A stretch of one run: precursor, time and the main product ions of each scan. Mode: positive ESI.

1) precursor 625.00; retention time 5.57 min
strong (>30%): 84.960 104.050 114.092 123.081 133.054 228.168 238.159 240.176 242.191 252.175 279.094 398.221 431.226 479.153 538.296 575.401 575.904 596.322

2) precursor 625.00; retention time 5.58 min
strong (>30%): 104.050 114.092 123.081 133.054 238.160 240.177 242.191 398.220 431.226 538.296 538.798 575.401 575.902 596.322
medium (5-30%): 117.058 228.171 252.175 479.154

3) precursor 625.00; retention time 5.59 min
strong (>30%): 240.176 538.296 538.798
medium (5-30%): 104.050 114.092 117.058 228.169 238.160 242.191 396.272 398.220 431.226 479.154 505.373 539.300 575.402 575.903 596.323

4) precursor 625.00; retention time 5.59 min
strong (>30%): 240.175 538.295 538.797
medium (5-30%): 84.960 104.050 114.092 133.087 174.055 228.168 238.160 242.190 252.174 396.273 479.153 505.372 539.299 575.401 596.321

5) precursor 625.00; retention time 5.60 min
strong (>30%): 240.175 505.372 538.296 538.797
medium (5-30%): 84.960 114.092 149.023 207.066 228.168 238.159 242.191 479.153 506.376 539.298 564.364 575.400 593.315 596.322

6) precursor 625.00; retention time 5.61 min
strong (>30%): 114.092 238.160 240.175 505.373 538.296 538.797
medium (5-30%): 84.960 149.024 207.066 228.168 241.178 242.190 265.108 479.153 506.375 564.364 575.400 596.322

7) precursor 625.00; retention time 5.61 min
strong (>30%): 114.092 238.160 240.175 479.152 505.373 538.296
medium (5-30%): 84.960 149.024 207.066 228.168 241.179 242.190 265.108 506.375 538.798 564.363 575.400 596.323

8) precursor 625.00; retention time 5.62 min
strong (>30%): 114.092 149.023 207.066 238.159 240.175 265.108 479.153 505.373
medium (5-30%): 84.960 135.081 228.168 229.048 241.178 242.190 252.175 506.375 538.298 575.399

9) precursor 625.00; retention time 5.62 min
strong (>30%): 114.092 149.024 207.066 238.159 240.175 242.191 265.108 398.220 479.153 505.372
medium (5-30%): 84.960 201.047 229.048 241.178 244.206 252.175 279.093 575.400

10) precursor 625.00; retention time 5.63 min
strong (>30%): 84.960 114.092 149.024 207.066 228.166 238.160 240.176 242.191 244.206 252.176 265.108 276.103 398.221 479.153 505.373 575.400
medium (5-30%): 226.159 279.094

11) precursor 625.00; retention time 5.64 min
strong (>30%): 84.960 114.092 149.024 207.066 226.159 238.159 240.175 242.191 244.206 252.175 265.108 276.103 279.094 398.220 419.262 479.153 564.363 575.400

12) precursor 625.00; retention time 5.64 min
strong (>30%): 84.960 114.092 149.024 207.066 226.160 230.191 240.175 242.191 244.207 252.175 265.107 276.103 279.094 398.219 419.261 479.153 519.350 564.363

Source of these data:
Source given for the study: cover crops
Method: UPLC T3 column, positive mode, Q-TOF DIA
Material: root exudate
Setting: hydroponic
Project: CoverCrop RootExudates LCMS/MS DIA
MassIVE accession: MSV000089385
